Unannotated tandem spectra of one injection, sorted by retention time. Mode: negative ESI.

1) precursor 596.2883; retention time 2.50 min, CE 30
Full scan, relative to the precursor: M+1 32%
m_z = [514.2849]
h = [999]

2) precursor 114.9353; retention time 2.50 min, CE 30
m_z = [114.9355, 115.0755, 115.0293]
h = [999, 7, 6]

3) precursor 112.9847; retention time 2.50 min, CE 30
m_z = [68.9948, 112.9848, 85.0286]
h = [999, 78, 38]

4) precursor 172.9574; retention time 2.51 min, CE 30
m_z = [154.9467, 172.9574]
h = [999, 140]

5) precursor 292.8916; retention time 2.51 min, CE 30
m_z = [274.8811, 292.8917, 232.9246]
h = [999, 234, 160]

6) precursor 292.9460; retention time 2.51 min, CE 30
m_z = [274.8811, 232.9246]
h = [999, 165]

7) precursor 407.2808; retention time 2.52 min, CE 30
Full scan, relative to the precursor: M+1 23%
m_z = [407.2809, 134.0466, 135.0498, 405.2642, 59.0128, 389.2550]
h = [999, 32, 9, 8, 6, 5]

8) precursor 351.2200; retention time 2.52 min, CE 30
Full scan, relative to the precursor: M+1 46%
m_z = [351.2181, 255.2332, 274.8813, 292.8921, 332.8455, 269.2490, 314.8741, 271.0616, 96.9593, 254.9072, 269.2127, 290.8414, 82.9533, 307.2289]
h = [999, 586, 149, 105, 47, 40, 33, 31, 29, 22, 19, 18, 17, 16]

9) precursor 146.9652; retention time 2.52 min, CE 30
m_z = [61.9874, 57.9747, 72.6636, 88.7168, 98.6613, 97.5361, 132.7902, 98.7888, 68.3893]
h = [999, 81, 28, 28, 27, 27, 26, 26, 24]

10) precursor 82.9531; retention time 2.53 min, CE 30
m_z = [82.9532, 66.9582]
h = [999, 35]

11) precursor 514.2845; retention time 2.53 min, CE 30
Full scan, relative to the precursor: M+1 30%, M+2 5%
m_z = [514.2849, 227.0519]
h = [999, 5]

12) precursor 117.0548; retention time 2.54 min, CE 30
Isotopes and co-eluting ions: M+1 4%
m_z = [117.0548, 71.0492, 99.9249, 59.0128, 115.0391]
h = [999, 856, 227, 30, 21]

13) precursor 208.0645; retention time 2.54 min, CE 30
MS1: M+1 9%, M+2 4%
m_z = [208.0646, 96.9592, 166.0616]
h = [999, 87, 25]

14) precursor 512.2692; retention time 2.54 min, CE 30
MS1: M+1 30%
m_z = [512.2692]
h = [999]

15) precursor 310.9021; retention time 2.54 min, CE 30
m_z = [274.8811, 292.8917, 232.9247]
h = [999, 588, 24]

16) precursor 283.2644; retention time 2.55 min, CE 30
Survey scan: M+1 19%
m_z = [283.2645, 283.1107]
h = [999, 22]

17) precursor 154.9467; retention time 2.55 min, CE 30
m_z = [59.0128, 154.9467, 136.9360]
h = [999, 330, 23]

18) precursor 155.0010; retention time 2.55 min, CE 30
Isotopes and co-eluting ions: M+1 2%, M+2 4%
m_z = [59.0128, 136.9360]
h = [999, 25]

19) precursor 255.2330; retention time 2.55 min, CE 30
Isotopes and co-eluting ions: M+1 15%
m_z = [255.2332, 154.9468, 172.9575, 61.9874, 194.9399, 236.8962, 176.9286]
h = [999, 71, 69, 15, 11, 7, 6]

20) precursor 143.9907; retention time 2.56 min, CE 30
m_z = [61.9873, 86.9211, 57.0401]
h = [999, 80, 74]

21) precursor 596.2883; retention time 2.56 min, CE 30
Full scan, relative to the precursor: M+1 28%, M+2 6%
m_z = [514.2847]
h = [999]

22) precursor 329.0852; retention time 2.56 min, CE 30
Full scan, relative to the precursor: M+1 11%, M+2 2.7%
m_z = [61.9873]
h = [999]

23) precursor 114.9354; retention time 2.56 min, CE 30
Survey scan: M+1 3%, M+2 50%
m_z = [114.9354, 97.9303]
h = [999, 5]

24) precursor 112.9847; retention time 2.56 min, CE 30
m_z = [68.9947, 112.9848, 85.0286]
h = [999, 77, 31]

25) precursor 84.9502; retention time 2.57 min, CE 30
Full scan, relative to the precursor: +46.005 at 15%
m_z = [84.9502, 68.9553]
h = [999, 32]

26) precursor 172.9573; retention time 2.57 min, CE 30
m_z = [154.9467, 172.9574]
h = [999, 140]

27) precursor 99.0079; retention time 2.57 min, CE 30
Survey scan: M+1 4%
m_z = [99.0078, 55.0179, 71.0128, 82.9005]
h = [999, 634, 170, 25]

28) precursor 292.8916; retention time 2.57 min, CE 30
m_z = [274.8812, 292.8918, 232.9247]
h = [999, 249, 159]

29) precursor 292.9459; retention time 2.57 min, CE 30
m_z = [274.8813, 232.9247]
h = [999, 156]

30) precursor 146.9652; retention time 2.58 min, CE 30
m_z = [61.9873, 57.9746, 123.8883, 72.9785]
h = [999, 36, 25, 22]

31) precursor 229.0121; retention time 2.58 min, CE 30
m_z = [189.0570, 79.9564, 99.0079, 199.0066, 185.9988, 131.0342, 149.0782, 61.9873]
h = [999, 638, 169, 73, 67, 38, 38, 21]

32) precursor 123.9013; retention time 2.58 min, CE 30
m_z = [123.9012, 79.9563]
h = [999, 16]

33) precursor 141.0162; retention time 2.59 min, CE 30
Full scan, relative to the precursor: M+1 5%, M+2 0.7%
m_z = [59.0128, 141.0199, 88.0244, 136.9587, 89.9678]
h = [999, 293, 39, 39, 35]

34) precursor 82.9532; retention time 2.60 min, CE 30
m_z = [82.9532, 66.9582]
h = [999, 35]

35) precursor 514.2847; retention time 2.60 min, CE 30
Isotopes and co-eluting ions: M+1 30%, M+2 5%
m_z = [514.2850, 227.0507]
h = [999, 5]

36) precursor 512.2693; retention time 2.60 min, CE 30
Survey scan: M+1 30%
m_z = [512.2693, 511.5208]
h = [999, 5]

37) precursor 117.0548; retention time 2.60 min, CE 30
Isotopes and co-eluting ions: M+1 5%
m_z = [117.0549, 71.0492, 99.9248, 59.0127]
h = [999, 916, 201, 29]

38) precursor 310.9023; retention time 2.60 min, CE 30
m_z = [274.8811, 292.8917, 232.9248]
h = [999, 588, 22]

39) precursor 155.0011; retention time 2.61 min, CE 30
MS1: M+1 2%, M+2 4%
m_z = [59.0128, 136.9360]
h = [999, 23]

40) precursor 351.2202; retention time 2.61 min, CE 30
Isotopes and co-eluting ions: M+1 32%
m_z = [351.2182, 255.2331, 274.8810, 292.8913, 332.8441, 314.8743, 269.2492, 96.9592, 271.0618, 308.8535, 269.2131, 290.8423, 271.0978]
h = [999, 954, 205, 196, 89, 61, 57, 38, 37, 35, 24, 23, 22]

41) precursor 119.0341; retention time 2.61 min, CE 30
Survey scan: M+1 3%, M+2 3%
m_z = [79.9564, 59.0128, 61.9873, 119.0326, 63.9711]
h = [999, 422, 324, 218, 142]

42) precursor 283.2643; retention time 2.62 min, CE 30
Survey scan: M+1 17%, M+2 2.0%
m_z = [283.2644, 283.1104, 282.9536]
h = [999, 22, 6]

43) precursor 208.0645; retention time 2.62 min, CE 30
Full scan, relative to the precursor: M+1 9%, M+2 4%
m_z = [208.0645, 96.9592, 166.0615, 122.9750]
h = [999, 92, 36, 5]

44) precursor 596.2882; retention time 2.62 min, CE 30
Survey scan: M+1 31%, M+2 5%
m_z = [514.2849]
h = [999]

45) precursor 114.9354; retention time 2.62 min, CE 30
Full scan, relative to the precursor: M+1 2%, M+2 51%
m_z = [114.9354, 97.9305, 71.0491]
h = [999, 6, 5]

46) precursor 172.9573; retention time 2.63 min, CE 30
m_z = [154.9467, 172.9574]
h = [999, 138]

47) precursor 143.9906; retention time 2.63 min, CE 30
m_z = [61.9873, 93.0310, 62.9375, 91.0336, 137.1794, 109.0035, 109.1416, 84.9238, 99.9037, 54.9957]
h = [999, 71, 71, 67, 66, 66, 65, 63, 63, 56]

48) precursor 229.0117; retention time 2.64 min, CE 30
m_z = [189.0570, 79.9564, 99.0079, 185.9987, 199.0067, 131.0345, 61.9873, 149.0783]
h = [999, 624, 130, 70, 65, 31, 28, 27]

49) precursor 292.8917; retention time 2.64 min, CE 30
m_z = [274.8812, 292.8918, 232.9247]
h = [999, 245, 166]

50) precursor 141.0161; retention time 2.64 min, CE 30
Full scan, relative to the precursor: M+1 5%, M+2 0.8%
m_z = [59.0128, 141.0199, 106.9074, 55.9370, 87.0232, 66.9066]
h = [999, 176, 59, 48, 46, 44]

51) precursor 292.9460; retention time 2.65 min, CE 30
m_z = [274.8812, 232.9247]
h = [999, 137]

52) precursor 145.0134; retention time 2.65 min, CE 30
m_z = [115.0030, 145.0130, 85.0287, 91.0343, 132.0785]
h = [999, 922, 867, 781, 720]

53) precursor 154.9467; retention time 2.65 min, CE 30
m_z = [59.0128, 154.9468, 136.9361]
h = [999, 288, 23]

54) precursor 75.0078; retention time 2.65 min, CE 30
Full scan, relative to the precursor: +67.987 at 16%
m_z = [75.0078, 72.9922, 63.7831]
h = [999, 41, 10]

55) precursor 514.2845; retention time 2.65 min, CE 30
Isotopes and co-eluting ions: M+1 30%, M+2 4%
m_z = [514.2849, 513.5256]
h = [999, 8]

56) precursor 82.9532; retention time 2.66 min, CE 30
m_z = [82.9532, 66.9582]
h = [999, 38]

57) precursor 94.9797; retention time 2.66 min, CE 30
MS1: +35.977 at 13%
m_z = [76.9691, 94.9798, 79.9564]
h = [999, 657, 69]

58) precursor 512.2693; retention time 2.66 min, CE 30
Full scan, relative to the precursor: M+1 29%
m_z = [512.2692]
h = [999]

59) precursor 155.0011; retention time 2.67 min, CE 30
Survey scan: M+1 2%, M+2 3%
m_z = [59.0128, 136.9360]
h = [999, 23]

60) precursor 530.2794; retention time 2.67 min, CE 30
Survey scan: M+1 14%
m_z = [530.2802, 122.9749, 226.9586, 393.8517, 107.9920, 419.0777, 450.3494, 216.9336, 98.9719, 452.1796, 117.9802, 196.9818, 61.9873, 101.9057]
h = [999, 224, 33, 22, 16, 16, 14, 14, 14, 14, 13, 13, 13, 13]

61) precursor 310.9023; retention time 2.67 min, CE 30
m_z = [274.8812, 292.8918]
h = [999, 573]

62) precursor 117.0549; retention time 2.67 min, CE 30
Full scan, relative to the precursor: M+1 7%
m_z = [117.0548, 71.0493, 99.9249, 115.0391, 59.0128]
h = [999, 831, 189, 29, 23]

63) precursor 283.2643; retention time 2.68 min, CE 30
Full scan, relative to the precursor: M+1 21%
m_z = [283.2644, 283.1103]
h = [999, 20]

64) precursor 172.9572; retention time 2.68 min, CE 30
m_z = [154.9467, 172.9574]
h = [999, 139]

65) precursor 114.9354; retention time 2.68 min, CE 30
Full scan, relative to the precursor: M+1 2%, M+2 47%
m_z = [114.9354, 114.8556, 115.0133, 115.0179, 115.0755]
h = [999, 15, 11, 6, 6]

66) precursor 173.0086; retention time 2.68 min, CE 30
m_z = [154.9467]
h = [999]

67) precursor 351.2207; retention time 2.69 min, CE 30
m_z = [255.2330, 351.2181, 274.8810, 292.8915, 332.8444, 314.8744, 308.8530, 290.8417, 269.2488, 269.2129, 271.0976]
h = [999, 799, 157, 110, 88, 43, 40, 37, 31, 30, 22]

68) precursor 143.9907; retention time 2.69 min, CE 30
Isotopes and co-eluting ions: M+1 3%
m_z = [61.9873, 54.1245, 107.2794, 77.5892, 103.3430, 52.2509, 123.2270, 69.1297, 85.4922]
h = [999, 72, 71, 68, 64, 57, 57, 56, 53]

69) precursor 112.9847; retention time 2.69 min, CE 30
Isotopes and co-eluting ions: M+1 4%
m_z = [68.9947, 112.9846, 85.0286]
h = [999, 67, 44]

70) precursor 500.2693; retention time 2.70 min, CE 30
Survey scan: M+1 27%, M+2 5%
m_z = [500.2692, 303.2329]
h = [999, 17]

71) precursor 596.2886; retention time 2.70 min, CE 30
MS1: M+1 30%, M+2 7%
m_z = [514.2849, 513.7842, 536.2685]
h = [999, 35, 24]

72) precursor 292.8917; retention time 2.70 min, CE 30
m_z = [274.8812, 292.8918, 232.9247]
h = [999, 242, 148]

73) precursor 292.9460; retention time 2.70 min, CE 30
m_z = [274.8811, 232.9246]
h = [999, 152]

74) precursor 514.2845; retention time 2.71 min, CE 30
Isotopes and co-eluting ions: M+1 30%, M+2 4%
m_z = [514.2852, 513.5251]
h = [999, 7]

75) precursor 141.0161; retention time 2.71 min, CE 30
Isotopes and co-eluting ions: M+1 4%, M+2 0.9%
m_z = [59.0128, 141.0200, 124.0924, 94.0491]
h = [999, 208, 43, 40]

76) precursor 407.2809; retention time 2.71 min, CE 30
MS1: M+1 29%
m_z = [407.2808, 59.0128, 389.2554, 227.9165, 61.9873, 314.8740, 325.1840, 142.1382]
h = [999, 24, 11, 8, 8, 8, 6, 5]

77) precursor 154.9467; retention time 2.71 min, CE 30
m_z = [59.0128, 154.9467, 136.9360]
h = [999, 320, 24]

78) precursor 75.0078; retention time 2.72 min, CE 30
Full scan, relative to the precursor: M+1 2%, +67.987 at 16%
m_z = [75.0078, 72.9920, 70.8417, 51.9192, 59.3334, 65.3213]
h = [999, 40, 17, 16, 15, 14]

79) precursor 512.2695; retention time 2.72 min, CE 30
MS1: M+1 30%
m_z = [512.2692, 511.5165]
h = [999, 8]

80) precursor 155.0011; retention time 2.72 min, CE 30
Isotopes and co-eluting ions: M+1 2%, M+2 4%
m_z = [59.0129, 136.9360]
h = [999, 28]

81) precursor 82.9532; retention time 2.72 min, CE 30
m_z = [82.9532, 66.9582]
h = [999, 38]

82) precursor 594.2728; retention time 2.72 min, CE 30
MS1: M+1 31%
m_z = [512.2693, 534.2515, 512.7842]
h = [999, 24, 21]

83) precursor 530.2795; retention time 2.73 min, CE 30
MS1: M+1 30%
m_z = [530.2802, 122.9750, 226.9665, 413.8253, 226.9789, 335.8797, 276.8259, 336.7839, 379.8725, 85.8849]
h = [999, 144, 25, 18, 14, 13, 13, 12, 12, 11]

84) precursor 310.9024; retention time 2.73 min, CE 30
m_z = [274.8812, 292.8918]
h = [999, 553]

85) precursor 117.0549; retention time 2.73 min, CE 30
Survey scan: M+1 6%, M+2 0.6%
m_z = [117.0548, 71.0492, 99.9249, 59.0128]
h = [999, 871, 193, 40]

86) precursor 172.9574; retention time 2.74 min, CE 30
m_z = [154.9467, 172.9574]
h = [999, 135]

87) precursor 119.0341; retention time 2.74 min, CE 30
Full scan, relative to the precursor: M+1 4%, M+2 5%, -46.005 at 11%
m_z = [79.9563, 59.0128, 111.0747, 91.9153]
h = [999, 278, 184, 168]

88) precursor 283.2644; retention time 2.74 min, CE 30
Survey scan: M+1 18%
m_z = [283.2645, 283.1106, 282.9560]
h = [999, 17, 9]

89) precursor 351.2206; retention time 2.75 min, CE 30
m_z = [255.2331, 351.2184, 274.8810, 292.8920, 332.8452, 308.8521, 314.8744, 269.2492, 271.0618, 290.8410, 96.9592, 271.0976]
h = [999, 705, 133, 116, 89, 51, 50, 37, 30, 25, 25, 20]

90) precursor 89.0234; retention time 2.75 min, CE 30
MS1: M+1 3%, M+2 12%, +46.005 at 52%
m_z = [89.0235, 71.0129, 87.0078, 85.8850, 71.0965, 55.9295]
h = [999, 24, 17, 9, 8, 8]

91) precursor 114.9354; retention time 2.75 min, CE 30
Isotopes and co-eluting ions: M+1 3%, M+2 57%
m_z = [114.9354, 71.0492, 97.9303]
h = [999, 6, 6]

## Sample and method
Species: Mus musculus
Acquired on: Thermo Q Exactive HF-X Orbitrap
Study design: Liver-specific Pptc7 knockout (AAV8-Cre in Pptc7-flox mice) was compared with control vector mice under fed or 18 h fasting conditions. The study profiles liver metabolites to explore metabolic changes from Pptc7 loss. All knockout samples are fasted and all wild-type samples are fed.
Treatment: fed (control)
Genotype: wild type
Method: HILIC negative mode
Extract: acetonitrile/methanol/water 4/4/2
Material: Liver
Data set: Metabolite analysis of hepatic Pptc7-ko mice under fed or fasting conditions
